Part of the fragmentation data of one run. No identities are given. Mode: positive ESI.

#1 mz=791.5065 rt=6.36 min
strong (>30%): 497.2863
medium (5-30%): 184.0738 371.2203 498.2906
weak (<5%): 185.0767 499.2923

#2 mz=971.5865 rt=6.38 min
strong (>30%): 497.2850
medium (5-30%): 497.2281 498.2897 499.2886

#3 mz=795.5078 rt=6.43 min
strong (>30%): 795.5059
medium (5-30%): 317.2041 497.2919
weak (<5%): 124.0428 184.0744 319.2242 337.2781 353.2291 372.2195 467.3210 468.3137 498.2846 499.2966 737.5072

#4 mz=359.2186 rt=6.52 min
strong (>30%): 283.2599 340.3180 359.2159
medium (5-30%): 95.0897 102.0927 128.1057 179.0774 202.1041 208.2020 228.1132 250.2168 279.2261 284.2613 337.2232

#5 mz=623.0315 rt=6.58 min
strong (>30%): 477.9885 540.0053 558.0167 623.0330
medium (5-30%): 289.9429 329.9579 331.9522 351.9581 393.9697 413.9776 415.9714 455.9875 475.9931 541.0100

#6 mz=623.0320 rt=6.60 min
strong (>30%): 477.9875 540.0057 558.0156 623.0313
medium (5-30%): 289.9434 331.9520 351.9596 393.9701 413.9770 415.9713 455.9874 457.9821 475.9920 541.0087

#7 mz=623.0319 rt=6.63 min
strong (>30%): 477.9884 540.0062 558.0156 623.0310
medium (5-30%): 289.9436 331.9539 351.9585 393.9713 413.9759 415.9722 455.9879 457.9854 475.9938 541.0069

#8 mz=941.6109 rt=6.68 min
strong (>30%): 467.3127 497.2864
medium (5-30%): 468.3167 498.2902 499.2954
weak (<5%): 325.2130

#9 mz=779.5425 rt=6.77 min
strong (>30%): 184.0736 319.2235 483.3048 484.3101
medium (5-30%): 185.0770 309.2201 321.2340 337.2753 437.2996 466.2967 467.3088 481.2758 481.3088 485.3115

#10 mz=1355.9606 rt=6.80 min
strong (>30%): 467.3123
medium (5-30%): 465.2979 468.3154 469.3187 485.3221 911.6425 912.6365
weak (<5%): 466.2965

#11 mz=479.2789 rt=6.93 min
strong (>30%): 353.2092 479.2751
medium (5-30%): 265.1668 337.1541 338.1574 354.2144 355.2158 371.2196 477.2935
weak (<5%): 123.0821 209.1364 251.0434 283.1681 337.2796

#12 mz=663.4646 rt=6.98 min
strong (>30%): 663.4634
medium (5-30%): 184.0714 622.0254
weak (<5%): 159.1159 190.1289 192.1118 202.1083 250.1134 261.1108 277.0999 291.1972 519.2704 519.3053 661.4356

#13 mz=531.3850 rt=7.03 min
strong (>30%): 531.3867
medium (5-30%): 251.0468 307.1086 363.1711
weak (<5%): 191.1057 308.1148 325.1248 325.1789 331.1958 364.1778 370.3321 381.1783 419.2322 475.2941

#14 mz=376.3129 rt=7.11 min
strong (>30%): 102.0938 123.1181 302.1958 311.2935 368.3531
medium (5-30%): 128.1086 159.1205 184.0750 202.1073 303.2004 312.2974 369.3559 370.3600 374.3093

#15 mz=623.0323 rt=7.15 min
strong (>30%): 477.9885 540.0052 558.0159 623.0313
medium (5-30%): 289.9454 331.9548 351.9594 393.9700 413.9751 415.9719 455.9854 457.9858 475.9925 541.0085

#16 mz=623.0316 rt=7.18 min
strong (>30%): 477.9885 540.0060 623.0312
medium (5-30%): 289.9420 331.9525 351.9602 393.9689 413.9781 415.9702 455.9869 457.9861 475.9940 541.0099 558.0163

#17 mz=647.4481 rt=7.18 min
strong (>30%): 195.0981 247.1320
medium (5-30%): 209.1143 234.1231 235.1255 248.1335 251.1290 261.1470 281.1436 317.2062 351.2088 353.2294 645.4305 647.4537

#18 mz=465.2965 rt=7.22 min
strong (>30%): 465.2956
medium (5-30%): 299.0563 311.2929 328.3194 368.3518 463.2813
weak (<5%): 103.0551 133.0529 149.0969 177.1293 179.1484 313.2227 356.2273 424.3297

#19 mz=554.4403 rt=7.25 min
strong (>30%): 283.2634 340.3203
medium (5-30%): 123.1180 341.3258 366.3360 552.6073 554.4359
weak (<5%): 102.0933 284.2677 300.2876

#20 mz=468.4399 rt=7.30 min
strong (>30%): 311.2945 368.3510 468.4406
medium (5-30%): 102.0932 312.2973 328.3195 369.3560
weak (<5%): 184.1701 329.3254

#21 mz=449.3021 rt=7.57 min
strong (>30%): 449.2995
weak (<5%): 102.0938 119.0930 136.0689 136.1217 138.1026 148.0815 161.1017 169.1033 171.1156 252.1567 369.3028 400.3214 447.2882

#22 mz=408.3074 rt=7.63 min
strong (>30%): 164.1066 178.1194 250.1786 266.1726
medium (5-30%): 136.0763 173.0972 191.1086 192.1386 194.1145 206.1507 207.1599 221.1757 248.1587 249.1679

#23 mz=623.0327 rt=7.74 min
strong (>30%): 477.9896 540.0059 558.0153 623.0316
medium (5-30%): 289.9420 331.9527 351.9614 393.9697 413.9762 415.9704 455.9853 457.9832 475.9935 541.0084

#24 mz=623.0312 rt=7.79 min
strong (>30%): 477.9898 540.0058 558.0145 623.0323
medium (5-30%): 289.9447 331.9539 351.9592 393.9692 413.9779 415.9729 455.9864 457.9840 475.9922 541.0090

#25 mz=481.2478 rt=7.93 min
strong (>30%): 355.2244 479.2747 481.2470
medium (5-30%): 256.3026 275.0812 284.3310 337.3608 340.3118 356.2308 357.2383 382.3693 425.1929 447.2953 454.8318

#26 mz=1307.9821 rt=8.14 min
strong (>30%): 451.3168
medium (5-30%): 452.3212 469.3297 470.3330 879.6490
weak (<5%): 453.3223 575.5070 880.6545

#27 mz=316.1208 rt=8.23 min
strong (>30%): 260.0583 262.0542 316.1191
medium (5-30%): 107.0519 123.0809 135.0858 135.1161 141.0226 154.0158 163.1139 197.0828 238.1214 261.0653 300.0871

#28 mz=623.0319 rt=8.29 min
strong (>30%): 477.9889 540.0062 558.0160 623.0316
medium (5-30%): 289.9443 331.9534 351.9612 393.9700 413.9776 415.9745 455.9867 475.9930 541.0063 620.7052

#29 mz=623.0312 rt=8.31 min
strong (>30%): 477.9889 540.0069 558.0192 623.0322
medium (5-30%): 289.9431 331.9541 393.9714 413.9771 415.9725 455.9884 475.9928 541.0079 620.7055
weak (<5%): 478.9893

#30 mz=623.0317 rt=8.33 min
strong (>30%): 477.9905 540.0059 558.0163 623.0328
medium (5-30%): 331.9541 351.9593 393.9699 413.9769 415.9721 455.9879 457.9827 475.9941 541.0088 620.7055

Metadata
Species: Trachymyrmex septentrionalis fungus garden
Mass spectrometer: maXis
Study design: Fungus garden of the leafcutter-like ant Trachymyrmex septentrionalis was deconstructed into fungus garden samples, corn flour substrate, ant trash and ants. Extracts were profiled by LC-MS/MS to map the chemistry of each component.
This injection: method: C18 reversed phase, ESI positive, maXis Q-TOF; material: fungus garden; extract: dichloromethane:methanol 2:1
Dataset: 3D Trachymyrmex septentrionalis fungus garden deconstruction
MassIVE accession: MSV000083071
